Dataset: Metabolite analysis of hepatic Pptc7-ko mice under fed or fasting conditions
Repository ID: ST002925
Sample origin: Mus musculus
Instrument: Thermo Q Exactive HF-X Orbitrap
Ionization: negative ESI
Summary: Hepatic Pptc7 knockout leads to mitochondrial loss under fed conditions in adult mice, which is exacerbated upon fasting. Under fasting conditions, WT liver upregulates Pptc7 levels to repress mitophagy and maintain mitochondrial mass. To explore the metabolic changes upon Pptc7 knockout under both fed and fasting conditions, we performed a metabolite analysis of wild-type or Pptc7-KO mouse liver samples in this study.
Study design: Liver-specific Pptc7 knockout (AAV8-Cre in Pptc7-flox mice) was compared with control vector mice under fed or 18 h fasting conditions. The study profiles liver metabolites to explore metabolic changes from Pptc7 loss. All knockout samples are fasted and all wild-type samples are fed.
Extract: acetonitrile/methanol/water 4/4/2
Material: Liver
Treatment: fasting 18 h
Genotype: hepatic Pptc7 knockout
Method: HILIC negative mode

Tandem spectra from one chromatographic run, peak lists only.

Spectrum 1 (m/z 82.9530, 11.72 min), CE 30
66.958=34;82.953=1000

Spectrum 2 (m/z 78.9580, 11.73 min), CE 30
78.913=15;78.958=1000;79.002=9;79.005=5

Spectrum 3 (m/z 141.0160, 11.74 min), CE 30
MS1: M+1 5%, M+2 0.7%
59.013=1000;85.885=62;92.908=43;119.058=44;124.978=43

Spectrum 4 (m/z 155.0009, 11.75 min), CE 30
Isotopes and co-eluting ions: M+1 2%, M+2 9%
59.013=1000

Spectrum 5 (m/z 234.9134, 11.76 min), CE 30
78.958=198;216.902=167;234.913=1000

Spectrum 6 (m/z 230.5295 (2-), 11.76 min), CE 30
71.013=54;78.958=1000;115.003=153;134.046=138;172.524=186
206.068=434;208.534=72;266.089=94;346.056=56;382.100=104

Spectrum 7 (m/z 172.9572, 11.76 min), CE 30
154.947=1000;172.957=133

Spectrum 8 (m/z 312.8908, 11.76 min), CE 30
78.958=94;276.869=380;294.880=1000

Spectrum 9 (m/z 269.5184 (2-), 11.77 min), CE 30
78.958=1000;115.003=106;134.046=106;206.068=172;260.513=38
326.055=47;398.077=51;424.057=47;442.067=238

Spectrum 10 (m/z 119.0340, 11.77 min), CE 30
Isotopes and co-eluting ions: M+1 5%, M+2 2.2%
78.364=888;93.336=968;96.648=936;103.278=898;104.633=1000
104.721=906;109.623=921;119.032=949

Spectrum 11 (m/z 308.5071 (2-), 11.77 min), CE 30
78.958=1000;115.003=157;134.046=100;206.068=116;230.529=99
232.491=312;268.502=227;290.497=235;442.067=153;465.989=78

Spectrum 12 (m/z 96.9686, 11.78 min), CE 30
78.958=1000;96.969=242

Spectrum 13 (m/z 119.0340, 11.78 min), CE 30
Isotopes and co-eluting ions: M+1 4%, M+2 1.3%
50.780=932;54.754=851;63.811=1000;65.335=919;77.102=804
80.153=851;81.932=816

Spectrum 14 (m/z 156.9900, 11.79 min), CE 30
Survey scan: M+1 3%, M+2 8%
59.013=1000

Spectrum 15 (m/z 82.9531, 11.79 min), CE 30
66.958=39;82.953=1000

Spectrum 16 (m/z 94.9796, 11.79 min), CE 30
76.969=1000;94.980=319

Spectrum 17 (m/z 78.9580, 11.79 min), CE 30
78.913=13;78.958=1000;79.002=8

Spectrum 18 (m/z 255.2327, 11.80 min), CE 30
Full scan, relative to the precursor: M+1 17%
78.958=33;96.969=21;154.947=30;156.936=11;172.957=30
194.938=10;218.899=8;236.900=20;236.911=97;255.233=1000

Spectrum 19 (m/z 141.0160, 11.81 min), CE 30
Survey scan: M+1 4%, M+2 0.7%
51.500=48;53.951=49;59.013=1000;86.419=52;96.455=55
105.185=64;127.522=50;139.255=51

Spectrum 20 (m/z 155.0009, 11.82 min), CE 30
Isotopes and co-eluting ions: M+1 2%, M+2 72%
59.013=1000

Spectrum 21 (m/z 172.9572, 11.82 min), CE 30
154.947=1000;172.957=133

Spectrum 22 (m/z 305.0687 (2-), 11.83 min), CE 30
74.024=232;99.055=91;128.034=812;143.045=1000;146.045=105
160.007=101;179.045=320;210.088=333;254.078=293;272.089=569

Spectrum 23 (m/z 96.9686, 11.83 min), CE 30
78.958=1000;96.969=230

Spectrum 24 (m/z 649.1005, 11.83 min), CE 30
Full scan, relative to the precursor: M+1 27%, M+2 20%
128.034=41;183.017=42;235.013=58;252.039=271;266.055=60
272.089=39;310.045=315;342.017=1000;344.032=820;376.004=32

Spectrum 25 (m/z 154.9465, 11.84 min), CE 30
59.013=1000;154.947=311

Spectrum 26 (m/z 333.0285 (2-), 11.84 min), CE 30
105.996=72;128.034=752;143.045=151;175.018=163;179.045=81
188.963=90;216.969=197;232.953=1000;264.926=275;304.061=130

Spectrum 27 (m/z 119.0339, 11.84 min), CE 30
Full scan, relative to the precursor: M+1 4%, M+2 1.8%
59.013=1000;73.935=673;100.869=804;101.049=715

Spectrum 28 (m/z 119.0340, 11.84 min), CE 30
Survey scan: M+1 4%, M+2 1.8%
71.108=888;72.530=828;72.939=765;79.436=869;86.966=863
95.688=1000;103.733=958;112.208=757

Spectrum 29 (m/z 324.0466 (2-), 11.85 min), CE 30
74.024=188;128.034=703;143.045=676;179.046=276;183.017=211
210.088=205;252.039=920;310.045=354;342.017=1000;344.032=356

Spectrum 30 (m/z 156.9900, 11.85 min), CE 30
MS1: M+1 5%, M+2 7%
59.013=1000
